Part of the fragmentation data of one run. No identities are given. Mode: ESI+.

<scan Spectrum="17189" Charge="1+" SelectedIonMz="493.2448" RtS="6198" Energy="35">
<productMz>209.088 214.175 221.073 239.032 253.128 253.893 255.120 256.129 269.321 270.187 298.337 326.302 344.119 346.429 349.295 376.300 386.020 388.273 392.120 422.325 432.231 434.535 449.311 450.377 461.934 465.076 475.399 476.270</productMz>
<abundance>292 220 289 351 331 299 716 374 503 598 999 211 284 319 241 202 264 212 248 194 264 348 240 196 355 265 695 374</abundance>
</scan>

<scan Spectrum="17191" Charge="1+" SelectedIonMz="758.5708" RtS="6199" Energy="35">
<productMz>283.261 307.174 344.915 355.235 389.188 458.530 478.405 479.370 494.186 496.459 498.593 501.124 502.459 505.547 557.814 561.638 575.536 600.244 601.600 617.502 640.703 645.628 668.417 671.373 698.818 699.908 705.271 726.635</productMz>
<abundance>129 60 141 139 63 60 284 127 189 999 70 77 966 74 54 59 108 110 90 92 66 99 57 57 67 222 84 136</abundance>
</scan>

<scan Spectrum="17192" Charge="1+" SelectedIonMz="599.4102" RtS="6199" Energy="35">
<productMz>181.047 195.078 207.187 209.228 221.144 223.257 235.187 247.202 251.228 275.243 277.142 287.322 299.187 313.245 343.361 365.351 375.177 377.365 387.326 391.396 413.320 419.338 431.286 507.439 541.335 543.493 563.378 581.395</productMz>
<abundance>135 86 103 151 787 201 103 112 119 94 85 117 231 138 92 184 137 153 234 428 155 479 324 260 102 269 144 999</abundance>
</scan>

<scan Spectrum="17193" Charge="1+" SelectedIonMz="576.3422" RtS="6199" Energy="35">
<productMz>163.074 177.065 191.080 206.958 219.078 221.016 251.074 263.087 264.994 278.882 295.005 297.093 306.940 309.216 350.901</productMz>
<abundance>99 50 117 442 173 999 618 251 47 60 75 58 57 60 61</abundance>
</scan>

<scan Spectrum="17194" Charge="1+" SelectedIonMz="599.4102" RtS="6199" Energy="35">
<productMz>202.190 207.169 223.125 239.246 246.270 251.275 264.299 292.262 293.166 294.155 322.259 328.283 342.992 354.185 365.303 371.414 378.683 389.750 392.167 396.745 420.011 431.322 468.336 497.395 542.295 542.938 544.389 582.382</productMz>
<abundance>128 101 212 88 102 89 89 101 97 98 137 176 89 203 132 89 88 163 150 165 341 150 172 96 221 114 355 999</abundance>
</scan>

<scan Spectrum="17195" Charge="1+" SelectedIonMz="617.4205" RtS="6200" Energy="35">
<productMz>192.123 221.115 222.258 267.257 275.222 299.290 309.202 333.044 355.276 371.191 379.676 381.288 388.296 393.473 419.337 425.426 446.326 459.151 511.423 525.070 529.460 555.336 557.530 559.350 571.533 573.740 598.942 599.604</productMz>
<abundance>68 115 87 82 122 154 105 85 131 89 81 103 147 70 117 121 82 78 68 225 123 107 168 949 130 144 206 999</abundance>
</scan>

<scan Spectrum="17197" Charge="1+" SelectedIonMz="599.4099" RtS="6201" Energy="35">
<productMz>181.154 197.112 203.179 207.173 209.224 211.150 221.131 223.083 247.255 249.094 251.243 275.302 287.263 299.147 311.266 365.266 375.303 377.331 387.310 391.246 413.252 419.389 431.365 507.354 541.340 543.331 563.457 581.413</productMz>
<abundance>94 90 106 102 134 87 894 167 141 90 146 86 150 188 94 180 119 155 280 433 153 415 297 288 93 288 111 999</abundance>
</scan>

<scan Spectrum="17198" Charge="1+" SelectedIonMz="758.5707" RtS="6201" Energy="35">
<productMz>281.188 309.364 355.204 478.405 495.839 497.355 502.464 520.143 536.452 543.354 569.506 575.445 600.693 614.566 627.974 630.477 636.291 645.492 668.637 670.016 673.008 683.722 690.979 695.446 697.981 700.811 739.852 740.981</productMz>
<abundance>117 159 116 999 232 154 939 130 146 165 147 198 154 188 116 154 144 193 188 241 131 215 143 163 220 135 358 140</abundance>
</scan>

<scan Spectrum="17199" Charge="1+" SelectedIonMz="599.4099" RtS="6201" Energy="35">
<productMz>180.950 195.159 203.133 209.002 221.153 222.178 223.171 252.237 276.315 287.236 299.266 300.264 343.290 376.304 387.261 388.298 391.287 392.319 419.394 420.401 432.499 444.446 508.454 524.486 526.510 544.406 564.375 582.465</productMz>
<abundance>62 59 61 75 274 166 67 68 62 83 72 93 64 61 70 78 111 126 142 337 194 63 100 63 63 268 114 999</abundance>
</scan>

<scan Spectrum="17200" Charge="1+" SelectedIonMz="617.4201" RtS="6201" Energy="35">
<productMz>221.273 268.105 302.181 305.187 309.018 321.261 383.415 389.418 414.703 417.502 445.239 460.478 461.360 465.276 469.154 471.379 472.421 489.725 503.696 511.799 517.334 529.507 542.877 558.559 559.547 571.293 573.551 599.546</productMz>
<abundance>66 57 57 47 57 64 59 57 47 45 66 76 76 42 45 49 65 84 57 60 45 116 47 140 626 98 276 999</abundance>
</scan>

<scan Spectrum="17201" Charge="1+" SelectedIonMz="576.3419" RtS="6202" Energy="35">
<productMz>163.019 177.014 190.985 207.016 219.083 221.016 235.040 238.904 251.124 263.061 278.927 295.102 297.130 307.013 309.058 351.056 557.340</productMz>
<abundance>117 43 120 457 154 999 63 45 713 245 48 86 81 73 55 53 44</abundance>
</scan>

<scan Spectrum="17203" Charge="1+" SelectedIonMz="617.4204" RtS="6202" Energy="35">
<productMz>215.073 227.208 250.967 269.083 285.291 286.185 310.267 335.301 351.400 387.379 397.668 404.718 409.374 419.705 421.662 429.775 467.319 479.353 485.400 503.610 527.364 555.674 557.138 559.539 573.551 581.468 589.397 599.419</productMz>
<abundance>94 78 76 133 107 112 107 93 137 122 91 79 249 82 149 100 69 103 88 75 89 68 77 849 106 111 73 999</abundance>
</scan>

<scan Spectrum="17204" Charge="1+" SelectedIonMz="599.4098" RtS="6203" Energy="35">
<productMz>203.088 207.165 208.165 221.014 222.181 251.283 299.181 300.271 320.309 325.308 365.305 366.354 376.395 378.391 388.288 391.339 392.396 414.436 419.300 420.361 431.376 432.370 508.508 526.307 542.515 544.265 564.458 582.446</productMz>
<abundance>53 98 52 262 129 73 70 64 52 50 53 49 60 73 108 81 189 55 73 406 102 178 81 68 110 245 119 999</abundance>
</scan>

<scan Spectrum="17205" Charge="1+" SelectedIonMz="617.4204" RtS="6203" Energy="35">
<productMz>179.026 228.182 247.184 279.165 283.281 287.307 310.277 360.167 442.244 454.387 459.201 506.378 513.829 555.523 556.494 558.487 560.244 574.494 599.711 600.442 601.777</productMz>
<abundance>139 121 114 60 161 108 60 115 121 102 151 145 72 72 146 66 699 198 444 999 167</abundance>
</scan>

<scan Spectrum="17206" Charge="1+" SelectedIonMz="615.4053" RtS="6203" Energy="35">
<productMz>178.109 221.253 236.915 249.014 269.185 271.311 277.098 282.850 284.070 286.764 289.204 299.228 317.361 323.262 333.171 381.317 405.069 411.438 453.325 483.077 521.517 523.421 529.326 555.299 557.545 559.242 570.128 597.562</productMz>
<abundance>103 74 55 77 62 51 197 71 51 74 49 53 49 69 60 66 60 56 72 56 72 151 54 60 321 92 187 999</abundance>
</scan>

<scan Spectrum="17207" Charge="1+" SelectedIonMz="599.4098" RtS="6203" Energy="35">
<productMz>181.094 221.104 222.198 223.056 224.193 225.111 236.151 261.282 300.312 301.164 314.243 376.217 387.652 392.257 393.410 419.217 420.429 421.467 432.336 433.389 509.468 525.550 541.301 543.341 545.388 558.607 565.405 583.367</productMz>
<abundance>72 277 221 99 89 103 80 82 110 97 88 81 96 157 133 94 304 225 86 134 222 73 97 106 235 79 103 999</abundance>
</scan>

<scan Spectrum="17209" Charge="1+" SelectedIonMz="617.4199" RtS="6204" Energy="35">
<productMz>263.995 290.246 310.049 314.293 336.170 406.322 424.481 502.373 506.535 530.513 537.305 559.158 590.435 600.493</productMz>
<abundance>141 351 108 141 152 237 168 679 130 152 196 524 108 999</abundance>
</scan>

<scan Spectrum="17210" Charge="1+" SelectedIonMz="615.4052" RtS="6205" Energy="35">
<productMz>181.161 206.238 235.237 237.108 286.985 312.131 326.296 389.292 407.109 417.292 461.536 499.120 501.446 523.382 527.353 531.651 539.562 541.117 541.889 557.002 557.644 561.277 568.556 569.554 579.657 587.463 597.575 598.631</productMz>
<abundance>98 47 77 45 55 51 51 85 73 71 51 46 52 288 53 52 128 109 77 122 370 60 77 79 203 130 999 83</abundance>
</scan>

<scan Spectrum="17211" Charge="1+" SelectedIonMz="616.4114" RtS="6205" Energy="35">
<productMz>269.324 277.091 283.137 349.420 359.427 387.353 397.951 408.500 431.378 440.371 442.523 447.410 456.230 461.146 476.187 509.010 524.325 540.799 558.478 559.208 572.797 597.867 598.656</productMz>
<abundance>112 186 91 240 126 192 91 213 237 91 110 91 181 139 107 191 999 213 537 194 260 148 174</abundance>
</scan>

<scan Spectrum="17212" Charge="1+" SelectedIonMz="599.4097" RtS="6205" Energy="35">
<productMz>208.168 209.128 210.111 221.095 222.167 223.168 252.224 299.209 300.192 301.293 313.361 367.094 377.297 388.321 389.412 392.349 393.342 419.351 420.285 421.331 432.432 433.378 508.253 509.375 543.551 545.353 565.530 583.438</productMz>
<abundance>91 120 106 328 495 255 85 122 126 104 113 89 103 103 108 121 185 142 166 340 132 136 140 283 121 345 114 999</abundance>
</scan>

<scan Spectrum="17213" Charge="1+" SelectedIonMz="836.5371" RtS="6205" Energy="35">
<productMz>261.216 313.254 317.318 335.210 467.259 541.153 563.352 573.430 574.473 575.607 591.253 592.292 593.378 608.111 747.320 765.370 783.485 800.680 801.502 818.352 819.208</productMz>
<abundance>110 542 49 358 71 383 265 949 72 57 955 77 48 49 121 53 166 60 352 218 999</abundance>
</scan>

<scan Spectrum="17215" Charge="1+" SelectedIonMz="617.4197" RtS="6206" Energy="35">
<productMz>350.144 408.283 430.271 437.220 438.472 449.343 475.050 529.496 542.960 554.705 559.320 572.141 574.425 587.278 600.506</productMz>
<abundance>361 201 515 489 187 200 258 243 214 128 345 186 766 273 999</abundance>
</scan>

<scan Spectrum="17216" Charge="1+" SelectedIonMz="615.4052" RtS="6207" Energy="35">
<productMz>203.159 209.143 221.207 287.263 297.162 363.298 387.357 389.362 407.333 417.343 429.277 505.485 509.267 523.408 541.526 557.454 579.510 597.385</productMz>
<abundance>52 43 106 51 45 48 55 87 49 57 41 56 77 630 67 190 100 999</abundance>
</scan>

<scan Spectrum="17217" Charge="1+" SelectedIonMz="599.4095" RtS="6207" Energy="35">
<productMz>209.107 210.091 221.089 222.146 223.198 252.308 287.223 299.150 300.203 301.228 352.429 367.254 377.388 388.356 391.293 392.298 393.355 419.456 420.439 421.429 432.275 433.378 508.594 509.413 543.494 545.307 565.423 583.425</productMz>
<abundance>101 97 266 305 143 83 95 108 102 91 78 87 111 110 87 105 161 84 255 195 126 123 130 319 90 265 213 999</abundance>
</scan>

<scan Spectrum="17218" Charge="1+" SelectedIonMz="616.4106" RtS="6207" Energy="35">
<productMz>199.979 207.233 223.107 229.260 238.915 249.083 291.264 322.076 326.176 335.294 364.404 382.107 394.075 416.731 430.370 448.332 457.113 473.568 480.406 502.187 505.968 523.142 524.459 542.526 558.437 560.603 580.648 598.539</productMz>
<abundance>203 103 118 134 173 65 291 85 86 203 187 124 91 97 113 128 207 113 128 106 138 69 102 73 520 212 141 999</abundance>
</scan>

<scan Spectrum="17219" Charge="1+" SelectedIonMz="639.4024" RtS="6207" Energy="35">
<productMz>489.403 533.461 547.350 581.387</productMz>
<abundance>43 87 119 999</abundance>
</scan>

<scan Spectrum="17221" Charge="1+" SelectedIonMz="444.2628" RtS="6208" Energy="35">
<productMz>146.996 295.070 336.386 337.050</productMz>
<abundance>83 290 193 999</abundance>
</scan>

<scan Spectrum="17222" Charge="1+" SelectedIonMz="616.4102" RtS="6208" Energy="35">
<productMz>203.247 210.260 221.077 222.266 245.217 251.233 260.318 286.068 287.261 288.736 309.351 311.312 322.061 323.154 364.302 365.380 390.463 407.309 443.225 445.330 480.307 506.469 510.455 523.453 524.441 558.654 573.718 598.492</productMz>
<abundance>46 54 186 97 47 46 88 134 178 54 53 63 57 44 57 55 115 52 59 59 117 47 80 77 591 220 80 999</abundance>
</scan>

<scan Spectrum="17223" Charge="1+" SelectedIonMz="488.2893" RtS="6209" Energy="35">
<productMz>147.069 163.057 206.997 251.074 295.010 338.890 381.121</productMz>
<abundance>77 66 124 999 51 166 405</abundance>
</scan>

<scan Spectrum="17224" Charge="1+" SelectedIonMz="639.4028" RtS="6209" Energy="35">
<productMz>489.410 533.477 547.386 581.378</productMz>
<abundance>41 75 107 999</abundance>
</scan>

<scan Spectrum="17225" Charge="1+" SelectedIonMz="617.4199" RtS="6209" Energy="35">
<productMz>221.239 222.138 233.146 248.123 288.163 313.244 377.291 431.412 432.384 433.319 447.310 461.450 501.593 517.430 519.449 526.487 527.465 531.367 538.362 545.521 559.463 561.535 573.364 575.456 583.291 584.501 587.389 601.484</productMz>
<abundance>55 74 52 54 61 50 104 69 58 130 92 49 64 85 50 51 60 117 55 113 164 295 48 76 243 48 85 999</abundance>
</scan>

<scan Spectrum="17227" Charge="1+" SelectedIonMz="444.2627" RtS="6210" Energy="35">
<productMz>147.005 295.006 336.327 337.000</productMz>
<abundance>98 273 200 999</abundance>
</scan>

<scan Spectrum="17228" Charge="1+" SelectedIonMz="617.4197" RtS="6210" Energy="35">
<productMz>214.131 221.170 222.204 311.220 353.425 361.038 392.484 393.436 432.426 433.188 531.299 559.514 561.454 565.553 583.464 587.270 601.522</productMz>
<abundance>55 71 59 69 50 67 68 66 65 102 65 171 66 83 116 50 999</abundance>
</scan>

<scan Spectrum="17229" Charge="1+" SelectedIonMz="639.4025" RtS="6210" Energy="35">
<productMz>441.271 475.435 489.408 533.498 547.405 581.377</productMz>
<abundance>41 40 48 92 181 999</abundance>
</scan>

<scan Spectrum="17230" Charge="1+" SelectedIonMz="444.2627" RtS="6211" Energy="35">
<productMz>147.006 295.037 296.051 336.885 337.978</productMz>
<abundance>70 108 176 406 999</abundance>
</scan>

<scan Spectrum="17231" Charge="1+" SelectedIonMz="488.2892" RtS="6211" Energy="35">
<productMz>147.017 162.982 207.019 251.030 380.250 381.036 471.526 473.467</productMz>
<abundance>122 65 123 999 180 620 83 45</abundance>
</scan>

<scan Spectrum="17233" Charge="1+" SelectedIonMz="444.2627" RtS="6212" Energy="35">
<productMz>147.003 294.932 336.281 336.930</productMz>
<abundance>80 221 94 999</abundance>
</scan>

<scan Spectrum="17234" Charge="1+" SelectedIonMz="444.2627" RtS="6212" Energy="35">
<productMz>146.992 294.968 296.032 336.958 338.017</productMz>
<abundance>76 138 229 530 999</abundance>
</scan>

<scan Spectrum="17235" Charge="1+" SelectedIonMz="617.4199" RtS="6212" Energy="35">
<productMz>182.218 193.166 212.186 222.020 264.296 293.236 393.169 433.302 447.539 449.867 472.302 481.350 503.414 507.537 517.466 527.369 539.452 543.653 557.449 559.575 560.560 561.570 583.513 586.694 600.902 601.561</productMz>
<abundance>44 62 48 41 46 79 57 117 46 64 58 91 48 79 57 76 59 53 53 127 59 281 185 161 135 999</abundance>
</scan>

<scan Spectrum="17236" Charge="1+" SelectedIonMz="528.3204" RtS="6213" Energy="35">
<productMz>258.175 259.269 288.195 344.069 368.117 393.225 394.328 416.872 460.342 466.568 485.261 500.544</productMz>
<abundance>741 595 848 999 318 500 456 354 318 960 318 317</abundance>
</scan>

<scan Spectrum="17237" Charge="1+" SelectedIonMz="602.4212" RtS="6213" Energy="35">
<productMz>208.163 222.107 223.196 238.190 240.234 249.248 291.325 300.341 302.348 304.230 353.437 361.135 366.380 377.401 390.193 392.424 421.275 422.205 508.405 509.400 510.413 528.384 546.487 566.553 584.470</productMz>
<abundance>47 138 80 47 42 44 46 46 43 45 41 41 57 83 47 66 42 87 77 180 447 60 114 49 999</abundance>
</scan>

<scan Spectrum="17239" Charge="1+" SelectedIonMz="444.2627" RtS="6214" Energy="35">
<productMz>147.009 295.015 296.072 336.376 337.048 338.029</productMz>
<abundance>86 153 184 84 543 999</abundance>
</scan>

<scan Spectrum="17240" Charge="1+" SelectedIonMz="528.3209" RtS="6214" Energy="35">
<productMz>425.306 429.375 468.338 470.523 497.204</productMz>
<abundance>745 680 999 998 933</abundance>
</scan>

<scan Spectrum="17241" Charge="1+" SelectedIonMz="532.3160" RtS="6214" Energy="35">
<productMz>163.010 191.030 207.017 221.072 251.014 263.085 264.942 294.926 350.966 382.810 425.014</productMz>
<abundance>464 45 999 860 380 246 40 215 59 65 81</abundance>
</scan>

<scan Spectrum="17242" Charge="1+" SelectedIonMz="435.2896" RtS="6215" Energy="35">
<productMz>151.027 189.055 201.075 208.864 219.257 234.999 249.154 274.990 281.326 288.997 297.034 298.159 309.213 323.245 341.209 345.228 359.088 363.151 367.036 374.301 377.115 389.147 390.438 391.411 417.466 418.468</productMz>
<abundance>74 131 146 112 131 76 126 292 138 154 135 116 115 144 190 77 76 109 290 91 204 334 193 85 999 99</abundance>
</scan>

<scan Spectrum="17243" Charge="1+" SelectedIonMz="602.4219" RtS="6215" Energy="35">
<productMz>209.198 210.087 221.215 222.111 223.169 288.087 289.307 323.331 354.247 366.214 367.207 375.454 377.709 393.268 508.450 509.591 510.398 528.369 546.406 566.440 582.552 584.354</productMz>
<abundance>64 64 68 116 95 64 44 41 47 44 57 41 41 78 114 330 487 58 69 138 42 999</abundance>
</scan>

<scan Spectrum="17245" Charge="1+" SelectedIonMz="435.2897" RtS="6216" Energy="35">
<productMz>158.994 166.936 171.001 213.138 215.092 233.197 234.155 236.878 241.208 246.019 253.229 261.128 285.220 293.245 305.287 317.171 325.132 329.320 350.315 357.304 359.285 377.076 379.183 393.206 399.214 405.486 417.432 418.190</productMz>
<abundance>271 262 163 113 97 376 96 179 91 139 232 447 234 91 173 160 91 233 158 146 218 226 92 347 176 111 999 225</abundance>
</scan>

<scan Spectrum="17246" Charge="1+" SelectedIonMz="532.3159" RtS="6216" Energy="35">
<productMz>163.000 190.985 207.047 221.116 251.139 253.198 262.976 294.969 350.998 382.720 425.160</productMz>
<abundance>419 55 999 893 379 43 221 210 61 55 48</abundance>
</scan>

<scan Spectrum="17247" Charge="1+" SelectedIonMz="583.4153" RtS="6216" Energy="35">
<productMz>195.091 221.172 235.181 243.129 247.279 263.214 277.178 286.271 319.305 375.281 393.409 403.349 419.509 477.082 491.363 509.430 527.434 547.344 565.335</productMz>
<abundance>41 125 46 46 77 57 116 41 41 114 47 81 45 44 265 66 87 67 999</abundance>
</scan>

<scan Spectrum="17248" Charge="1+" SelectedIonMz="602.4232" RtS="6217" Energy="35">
<productMz>183.021 211.266 221.063 222.120 223.209 314.283 331.223 366.301 378.297 380.428 389.352 420.386 492.470 508.339 509.406 510.482 546.563 566.418 584.448</productMz>
<abundance>41 69 61 91 94 43 43 41 56 42 55 45 50 75 507 619 54 140 999</abundance>
</scan>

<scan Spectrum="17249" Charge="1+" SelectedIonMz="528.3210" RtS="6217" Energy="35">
<productMz>211.270 309.079 335.292 394.279 444.544 467.401 479.180 511.153 515.944</productMz>
<abundance>748 823 709 781 747 704 900 418 999</abundance>
</scan>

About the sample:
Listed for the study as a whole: Petroselinum crispum, blank sample
MS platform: LTQ-FT (Thermo Fisher Scientific)
This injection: tissue: shoot; treatment: greenhouse grown, 34S labeled; cultivar: Paramount
Dataset: LC-MS analysis of parsley
